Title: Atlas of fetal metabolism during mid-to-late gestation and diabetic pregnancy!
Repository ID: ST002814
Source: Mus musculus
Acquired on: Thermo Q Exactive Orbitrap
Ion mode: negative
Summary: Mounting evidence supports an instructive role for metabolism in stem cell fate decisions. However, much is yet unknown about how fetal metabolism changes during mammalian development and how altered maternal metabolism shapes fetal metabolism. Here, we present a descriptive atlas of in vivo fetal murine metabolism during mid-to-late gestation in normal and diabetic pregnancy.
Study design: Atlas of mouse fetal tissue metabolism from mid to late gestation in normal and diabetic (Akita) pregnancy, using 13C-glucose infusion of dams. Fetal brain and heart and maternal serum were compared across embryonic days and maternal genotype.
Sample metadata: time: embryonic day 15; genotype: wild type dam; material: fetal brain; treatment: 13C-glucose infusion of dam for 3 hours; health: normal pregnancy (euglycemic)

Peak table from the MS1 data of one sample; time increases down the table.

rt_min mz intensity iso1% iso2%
10.30 201.134 7.6e4 - -
10.30 714.241 6.4e4 - -
10.30 356.385 5.6e4 43 -
10.30 210.971 4.7e4 - -
10.30 94.991 4.7e4 - -
10.30 304.077 4.5e4 - -
10.30 186.963 3.3e4 - -
10.30 116.981 2.8e4 - -
10.30 288.948 2.5e4 - -
10.30 554.120 2.1e4 - -
10.30 223.008 1.9e4 - -
10.30 747.065 1.5e4 - -
10.30 286.012 1.3e4 - -
10.30 226.940 1.1e4 - -
10.30 173.044 1.0e4 - -
10.35 244.951 4.0e4 - -
10.35 182.897 3.8e4 - -
10.35 351.055 3.6e4 - -
10.35 229.045 3.4e4 - -
10.35 465.979 2.8e4 - -
10.35 300.038 2.6e4 - -
10.35 812.211 2.1e4 - -
10.35 184.893 1.1e4 - -
10.35 267.288 1.1e4 - -
10.41 166.973 2.1e5 13 -
10.41 401.048 1.4e5 - -
10.41 247.056 1.3e5 - -
10.41 246.060 1.1e5 - -
10.41 404.041 5.5e4 - -
10.41 169.983 5.4e4 - -
10.41 313.002 4.9e4 - -
10.41 96.970 3.4e4 - -
10.41 228.050 2.2e4 - -
10.41 96.983 1.5e4 - -
10.41 114.956 1.4e4 - -
10.46 270.924 2.1e5 - -
10.46 344.027 1.7e5 - -
10.46 282.952 1.4e5 - -
10.46 252.913 1.2e5 - -
10.46 195.925 9.8e4 - -
10.46 308.046 9.8e4 - -
10.46 216.917 9.2e4 - -
10.46 298.025 8.3e4 - -
10.46 267.951 8.2e4 - -
10.46 306.996 8.1e4 - -
10.46 395.085 6.7e4 - -
10.46 143.914 5.9e4 - -
10.46 97.958 5.3e4 - -
10.46 254.902 5.1e4 - -
10.46 272.913 4.9e4 - -
10.46 232.882 4.8e4 - -
10.46 136.938 4.6e4 - -
10.46 348.901 4.5e4 - -
10.46 152.916 4.2e4 - -
10.46 96.947 4.2e4 - -
10.46 285.962 4.0e4 - -
10.46 218.903 3.8e4 - -
10.46 320.975 3.7e4 - -
10.46 96.933 3.4e4 - -
10.46 176.931 3.0e4 - -
10.46 238.899 2.8e4 - -
10.46 175.935 2.6e4 - -
10.46 304.980 2.6e4 - -
10.46 339.025 2.5e4 - -
10.46 134.914 2.4e4 - -
10.46 336.866 2.3e4 - -
10.46 272.920 2.3e4 - -
10.46 136.951 2.2e4 - -
10.46 184.952 2.1e4 - -
10.46 314.894 2.0e4 - -
10.46 180.941 2.0e4 - -
10.46 218.943 1.9e4 - -
10.46 647.908 1.1e4 - -
10.52 196.930 1.0e5 - -
10.52 158.933 7.2e4 - -
10.52 96.949 4.3e4 - -
10.52 254.990 3.5e4 - -
10.52 273.000 2.2e4 - -
10.52 352.956 2.2e4 - -
10.52 192.908 1.8e4 - -
10.52 129.998 9.7e3 - -
10.57 275.016 4.9e4 - -
10.57 336.014 2.3e4 - -
10.57 276.019 1.8e4 - -
10.57 700.877 1.7e4 - -
10.57 230.962 1.1e4 - -
10.57 167.052 1.1e4 - -
10.63 252.958 8.3e4 - -
10.63 463.997 5.3e4 - -
10.63 265.466 4.4e4 - -
10.63 184.967 4.2e4 - -
10.63 273.463 3.2e4 - -
10.63 463.982 3.2e4 - -
10.63 323.026 2.9e4 - -
10.63 586.057 2.3e4 - -
10.63 392.901 2.1e4 - -
10.63 180.520 1.9e4 - -
10.63 200.992 1.6e4 - -
10.63 201.075 1.3e4 - -
10.68 176.018 1.5e5 - -
10.68 191.088 1.2e5 - -
10.68 131.024 1.0e5 - -
10.68 493.943 1.0e5 42 -
10.68 191.006 5.8e4 - -
10.68 183.029 5.3e4 - -
10.68 94.991 5.2e4 - -
10.68 520.904 5.1e4 - -
10.68 177.021 5.0e4 - -
10.68 191.991 4.2e4 - -
10.68 192.014 4.1e4 - -
10.68 522.938 4.0e4 - -
10.68 240.975 3.7e4 - -
10.68 190.947 3.6e4 - -
10.68 290.966 3.1e4 - -
10.68 220.503 3.1e4 - -
10.68 473.471 3.0e4 - -
10.68 542.926 2.6e4 - -
10.68 362.049 2.4e4 - -
10.68 158.923 2.1e4 - -
10.68 542.885 2.1e4 - -
10.68 505.431 1.8e4 - -
10.68 487.975 1.6e4 - -
10.68 694.045 1.5e4 - -
10.68 548.891 1.4e4 - -
10.68 78.955 1.2e4 - -
10.68 145.085 1.1e4 - -
10.68 221.117 9.3e3 - -
10.74 212.987 1.6e5 - -
10.74 604.066 1.4e5 43 30
10.74 113.014 1.3e5 - -
10.74 526.907 9.2e4 26 18
10.74 372.968 8.8e4 30 -
10.74 293.996 7.0e4 - -
10.74 182.955 6.8e4 - -
10.74 232.002 5.2e4 - -
10.74 602.900 4.9e4 - -
10.74 214.994 4.8e4 - -
10.74 213.991 4.6e4 - -
10.74 233.005 4.4e4 - -
10.74 252.980 4.1e4 29 -
10.74 86.031 4.0e4 - -
10.74 88.010 3.6e4 - -
10.74 374.975 2.7e4 - -
10.74 214.985 2.6e4 - -
10.74 310.965 2.6e4 - -
10.74 246.976 2.1e4 - -
10.74 232.996 2.0e4 - -
10.74 536.877 9.6e3 - -
10.79 230.998 1.6e5 - -
10.79 191.027 1.4e5 - -
10.79 87.007 1.2e5 - -
10.79 191.049 1.1e5 - -
10.79 191.025 9.5e4 - -
10.79 213.000 9.5e4 - -
10.79 366.024 5.2e4 - -
10.79 192.030 5.0e4 - -
10.79 191.000 4.7e4 - -
10.79 192.029 4.2e4 - -
10.79 191.055 4.0e4 - -
10.79 607.076 3.9e4 49 -
10.79 217.014 3.7e4 - -
10.79 114.017 3.4e4 - -
10.79 190.982 3.4e4 - -
10.79 193.032 3.1e4 - -
10.79 191.041 3.1e4 - -
10.79 215.007 3.0e4 - -
10.79 310.977 3.0e4 - -
10.79 214.003 3.0e4 - -
10.79 371.972 2.5e4 - -
10.79 610.087 2.2e4 - -
10.79 126.987 2.1e4 - -
10.79 332.959 1.4e4 - -
10.79 163.060 1.3e4 - -
10.79 332.947 1.2e4 - -
10.79 274.975 8.3e3 - -
10.85 262.055 1.0e5 11 -
10.85 191.089 4.5e4 - -
10.85 190.997 4.1e4 - -
10.85 192.050 3.8e4 - -
10.85 234.982 3.1e4 - -
10.85 193.055 3.1e4 - -
10.85 300.949 2.2e4 - -
10.85 184.951 2.1e4 - -
10.85 123.945 1.6e4 - -
10.85 184.934 1.6e4 - -
10.85 228.974 1.0e4 - -
10.85 226.952 1.0e4 - -
10.91 191.046 1.2e5 - -
10.91 190.987 8.0e4 - -
10.91 168.989 6.3e4 30 -
10.91 205.033 4.8e4 - -
10.91 191.035 4.7e4 - -
10.91 191.004 3.0e4 - -
10.91 404.129 2.9e4 - -
10.91 493.450 2.6e4 - -
10.91 182.980 2.4e4 - -
10.91 171.999 2.3e4 - -
10.91 244.045 2.2e4 - -
10.91 192.040 1.5e4 - -
10.91 169.992 1.4e4 - -
10.91 192.058 1.2e4 - -
10.91 253.085 1.1e4 - -
10.91 173.117 9.8e3 - -
10.96 345.007 1.5e5 - -
10.96 341.997 1.5e5 37 24
10.96 402.009 5.7e4 - -
10.96 175.023 5.1e4 - -
10.96 521.954 2.8e4 - -
10.96 176.934 2.3e4 - -
10.96 526.925 2.1e4 - -
10.96 264.017 1.7e4 - -
10.96 366.989 1.7e4 - -
10.96 579.951 1.5e4 - -
10.96 265.973 9.7e3 - -
10.96 398.953 9.7e3 - -
10.96 115.050 9.2e3 - -
10.96 237.987 9.0e3 - -
11.02 503.942 1.8e5 - -
11.02 264.974 7.0e4 23 -
11.02 360.969 6.8e4 32 23
11.02 260.474 6.5e4 19 -
11.02 249.143 4.7e4 - -
11.02 525.923 3.8e4 - -
11.02 525.016 3.2e4 - -
11.02 300.456 2.7e4 - -
11.02 128.070 2.3e4 - -
11.02 363.979 1.8e4 - -
11.02 187.143 1.5e4 - -
11.08 286.066 5.0e4 - -
11.08 326.059 3.7e4 - -
11.08 402.054 3.5e4 - -
11.08 252.467 3.2e4 - -
11.08 189.123 2.2e4 - -
11.08 505.945 2.2e4 - -
11.08 180.951 2.0e4 - -
11.08 130.031 1.8e4 - -
11.08 458.946 1.7e4 - -
11.08 601.919 1.2e4 - -
11.08 338.047 1.0e4 - -
11.08 111.043 9.9e3 - -
11.08 129.998 9.0e3 - -
11.08 98.972 8.6e3 - -
11.14 304.059 1.7e5 10 -
11.14 462.064 5.5e4 32 -
11.14 248.022 5.2e4 17 -
11.14 370.018 3.8e4 - -
11.14 204.032 1.7e4 - -
11.14 272.971 1.6e4 - -
11.14 198.916 1.1e4 - -
11.14 364.982 1.0e4 - -
11.14 152.533 9.5e3 - -
11.14 313.002 8.9e3 - -
11.20 230.528 3.8e4 - -
11.20 251.040 1.8e4 - -
11.20 328.057 1.8e4 - -
11.20 368.997 1.6e4 - -
11.20 254.912 1.4e4 - -
11.20 167.943 1.2e4 - -
11.20 134.924 1.0e4 - -
11.20 205.049 8.9e3 - -
11.20 141.054 8.7e3 - -
11.20 221.181 8.2e3 - -
11.26 422.085 1.0e5 20 -
11.26 131.081 1.0e5 - -
11.26 161.007 1.9e4 - -
11.26 165.942 9.5e3 - -
11.31 152.925 2.4e4 - -
11.31 116.981 2.4e4 - -
11.31 247.962 2.2e4 - -
11.31 432.123 1.5e4 - -
11.31 386.032 1.3e4 - -
11.31 201.984 9.5e3 - -
11.37 118.950 6.5e4 - -
11.37 162.892 5.6e4 - -
11.37 136.960 4.1e4 - -
11.37 160.891 3.5e4 - -
11.37 161.892 2.2e4 - -
11.37 238.909 1.9e4 - -
11.37 220.898 1.1e4 - -
11.37 161.992 1.0e4 - -
11.37 214.938 8.2e3 - -
11.43 238.869 1.7e5 - -
11.43 237.870 1.6e5 - -
11.43 234.871 1.5e5 - -
11.43 239.870 9.7e4 - -
11.43 242.871 9.5e4 - -
11.43 236.869 8.9e4 - -
11.43 158.942 7.0e4 - -
11.43 136.948 3.7e4 - -
11.43 159.892 3.5e4 - -
11.43 156.893 3.3e4 - -
11.43 164.894 2.2e4 - -
11.43 158.891 2.1e4 - -
11.43 196.927 2.0e4 - -
11.43 316.846 1.8e4 - -
11.43 315.847 1.7e4 - -
11.43 312.848 1.5e4 - -
11.43 307.994 1.4e4 - -
11.43 241.869 1.3e4 - -
11.43 317.847 1.2e4 - -
11.43 314.846 1.0e4 - -
11.43 411.087 9.8e3 - -
11.49 302.050 4.0e4 - -
11.49 182.929 2.8e4 - -
11.49 318.846 2.4e4 - -
11.49 139.005 2.1e4 - -
11.49 260.891 1.5e4 - -
11.49 174.916 1.5e4 - -
11.49 382.951 1.3e4 - -
11.49 106.942 1.2e4 - -
11.49 145.012 1.1e4 - -
11.49 184.892 8.6e3 - -
11.55 404.129 1.7e4 - -
11.55 204.937 1.2e4 - -
11.55 240.888 9.5e3 - -
11.60 173.007 1.8e5 - -
11.60 497.063 4.7e4 - -
11.60 601.007 3.9e4 - -
11.60 202.941 3.8e4 - -
11.60 289.008 2.0e4 - -
11.60 622.989 1.9e4 - -
11.60 187.119 1.7e4 - -
11.60 252.923 1.5e4 - -
11.60 231.948 1.2e4 - -
11.67 115.050 9.2e3 - -
11.72 271.471 1.5e5 22 -
11.72 565.929 5.3e4 30 -
11.72 159.112 4.8e4 - -
11.72 229.953 2.4e4 - -
11.72 272.470 2.0e4 - -
11.72 279.071 1.9e4 - -
11.72 184.951 1.9e4 - -
11.72 663.907 1.6e4 - -
11.72 199.105 1.2e4 - -
11.72 583.930 1.2e4 - -
11.78 196.893 3.3e4 - -
11.78 559.926 2.4e4 - -
11.78 641.925 2.1e4 - -
11.78 273.890 1.9e4 - -
11.78 116.922 1.6e4 - -
11.78 587.912 1.6e4 - -
11.78 362.049 1.0e4 - -
11.78 139.974 8.2e3 - -
11.84 316.888 1.9e4 - -
11.84 581.907 1.5e4 - -
11.84 188.953 8.9e3 - -
11.89 195.912 1.5e4 - -
11.89 236.920 1.1e4 - -
11.95 143.914 1.9e5 - -
11.95 118.925 6.9e4 - -
11.95 180.956 5.7e4 - -
11.95 273.882 3.7e4 - -
11.95 192.918 2.6e4 - -
11.95 216.852 2.2e4 - -
11.95 116.941 2.1e4 - -
11.95 187.904 2.0e4 - -
11.95 350.859 1.7e4 - -
11.95 485.196 1.1e4 - -
11.95 141.919 1.0e4 - -
11.95 280.903 9.9e3 - -
11.95 236.886 9.2e3 - -
11.95 134.984 8.2e3 - -
11.95 200.001 8.1e3 - -
12.02 272.882 1.6e5 - -
12.02 114.932 1.3e5 - -
12.02 206.948 3.3e4 - -
12.02 286.012 2.9e4 - -
12.02 328.923 2.8e4 - -
12.02 116.923 1.9e4 - -
12.02 272.017 1.7e4 - -
12.02 215.046 1.6e4 - -
12.02 345.126 1.5e4 - -
12.02 184.936 1.5e4 - -
12.02 83.992 1.1e4 - -
12.02 206.936 1.0e4 - -
12.02 244.873 9.3e3 - -
12.02 305.992 8.4e3 - -
12.02 330.038 8.4e3 - -
12.07 192.910 9.1e4 - -
12.07 156.941 8.8e4 - -
12.07 323.144 8.4e4 - -
12.07 184.966 8.1e4 - -
12.07 206.045 7.4e4 - -
12.07 140.976 5.8e4 - -
12.07 224.914 4.6e4 - -
12.07 222.914 4.6e4 - -
12.07 176.940 4.0e4 - -
12.07 178.901 3.4e4 - -
12.07 246.928 3.2e4 - -
12.07 290.892 2.8e4 28 -
12.07 268.070 2.8e4 - -
12.07 290.028 2.6e4 - -
12.07 138.909 2.2e4 - -
12.07 194.950 1.8e4 - -
12.07 156.919 1.8e4 - -
12.07 134.971 1.7e4 - -
12.07 244.904 1.6e4 - -
12.07 274.879 1.6e4 - -
12.07 290.015 1.6e4 - -
12.07 258.890 1.4e4 - -
